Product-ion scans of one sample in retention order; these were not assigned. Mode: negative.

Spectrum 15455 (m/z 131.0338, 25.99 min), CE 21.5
85.064  20
87.044  69
99.924  43
113.925  100
115.921  11
131.034  39

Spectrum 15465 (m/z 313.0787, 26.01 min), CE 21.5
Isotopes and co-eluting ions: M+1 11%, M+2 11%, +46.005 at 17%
70.906  8
75.007  16
91.021  100
297.047  8

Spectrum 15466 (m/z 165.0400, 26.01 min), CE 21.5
70.942  14
121.028  22
134.006  6
149.008  100
165.040  70

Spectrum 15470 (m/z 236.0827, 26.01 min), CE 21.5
69.011  100
87.924  5
91.930  14
103.919  19
145.929  5
161.884  5
174.009  12
176.024  51
176.067  5
178.040  62
190.928  8
203.865  9
203.940  16
204.940  17
236.083  10

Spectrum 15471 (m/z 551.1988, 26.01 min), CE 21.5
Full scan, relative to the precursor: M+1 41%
68.994  12
71.027  6
112.984  100

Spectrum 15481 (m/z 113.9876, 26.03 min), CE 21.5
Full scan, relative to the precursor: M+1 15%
68.994  100
69.998  81
97.930  19
113.988  20

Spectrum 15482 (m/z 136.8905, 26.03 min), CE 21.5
68.046  1
93.033  10
136.891  100

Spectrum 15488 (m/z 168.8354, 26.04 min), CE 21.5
97.065  3
100.966  5
125.060  5
125.096  25
134.864  3
168.835  100

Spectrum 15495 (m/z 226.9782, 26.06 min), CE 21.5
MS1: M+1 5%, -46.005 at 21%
68.994  8
112.984  100

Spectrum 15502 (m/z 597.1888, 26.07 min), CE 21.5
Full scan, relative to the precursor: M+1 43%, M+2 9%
100.932  19
112.984  12
115.919  43
158.975  100

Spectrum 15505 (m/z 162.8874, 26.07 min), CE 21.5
78.902  27
99.924  28
118.923  99
118.991  100
119.049  70
142.924  28

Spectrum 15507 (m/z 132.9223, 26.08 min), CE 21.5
100.932  7
115.919  100
132.922  19

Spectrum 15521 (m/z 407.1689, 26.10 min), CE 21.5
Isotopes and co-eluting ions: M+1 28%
68.994  9
112.984  100

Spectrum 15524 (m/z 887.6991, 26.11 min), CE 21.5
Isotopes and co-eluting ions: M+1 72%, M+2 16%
81.086  79
130.030  85
649.519  87
674.570  89
868.067  100

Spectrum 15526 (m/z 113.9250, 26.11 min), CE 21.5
68.994  60
69.998  48
71.041  6
97.930  15
113.925  100

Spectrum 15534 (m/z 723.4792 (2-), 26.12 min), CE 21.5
152.995  5
279.233  100
280.236  10
415.226  37
416.228  5
592.365  8
723.480  9
1167.729  11
1168.726  5

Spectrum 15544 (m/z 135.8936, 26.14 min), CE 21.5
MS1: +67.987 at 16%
64.626  1
70.583  11
93.033  3
99.681  1
135.894  100

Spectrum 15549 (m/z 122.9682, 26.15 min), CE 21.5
95.012  3
122.968  100

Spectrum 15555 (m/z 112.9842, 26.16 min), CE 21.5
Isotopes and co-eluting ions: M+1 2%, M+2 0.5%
68.994  100
112.984  8

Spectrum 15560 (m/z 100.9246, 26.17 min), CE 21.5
99.924  35
100.925  42
100.932  100
100.967  1

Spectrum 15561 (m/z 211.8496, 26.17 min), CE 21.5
70.887  5
118.923  9
179.858  100
180.858  39
211.849  15

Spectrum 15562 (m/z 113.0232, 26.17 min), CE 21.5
68.994  100

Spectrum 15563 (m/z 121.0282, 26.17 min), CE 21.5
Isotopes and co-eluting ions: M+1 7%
50.401  4
57.491  4
69.762  13
69.766  44
96.715  5
97.267  5
121.028  100

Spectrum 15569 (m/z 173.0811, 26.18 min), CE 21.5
59.012  10
99.925  7
100.932  4
100.966  4
111.080  50
115.919  8
116.927  8
116.940  5
129.091  5
129.878  14
143.106  4
144.934  4
154.946  5
155.886  11
156.893  10
173.081  100

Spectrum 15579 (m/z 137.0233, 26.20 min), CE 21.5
71.049  7
93.033  100
108.020  17
120.930  11
137.023  89

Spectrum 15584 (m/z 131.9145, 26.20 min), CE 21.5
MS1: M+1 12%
99.924  8
100.932  5
115.919  100

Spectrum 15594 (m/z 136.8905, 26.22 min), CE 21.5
78.922  1
93.033  9
107.896  1
120.929  1
134.052  1
136.891  100

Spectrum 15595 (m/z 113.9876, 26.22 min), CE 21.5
57.033  5
68.994  100
69.998  89
97.930  23
113.988  16

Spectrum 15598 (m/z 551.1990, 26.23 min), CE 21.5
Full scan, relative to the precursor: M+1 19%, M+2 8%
68.994  9
112.984  100

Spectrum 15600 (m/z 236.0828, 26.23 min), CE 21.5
71.099  39
87.924  12
91.930  25
103.919  53
107.925  11
118.098  7
145.930  11
146.938  10
161.893  14
162.892  10
174.009  26
176.024  100
178.040  90
190.927  13
196.847  8
203.863  11
203.899  10
203.940  17
204.940  18
236.083  24

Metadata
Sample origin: Solanum lycopersicum
MS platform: Thermo Q Exactive Plus Orbitrap
Strain: Moneymaker
Method: C30 reversed phase, negative mode
Extract: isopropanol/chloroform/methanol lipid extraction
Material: roots
Treatment: control (no waterlogging)
This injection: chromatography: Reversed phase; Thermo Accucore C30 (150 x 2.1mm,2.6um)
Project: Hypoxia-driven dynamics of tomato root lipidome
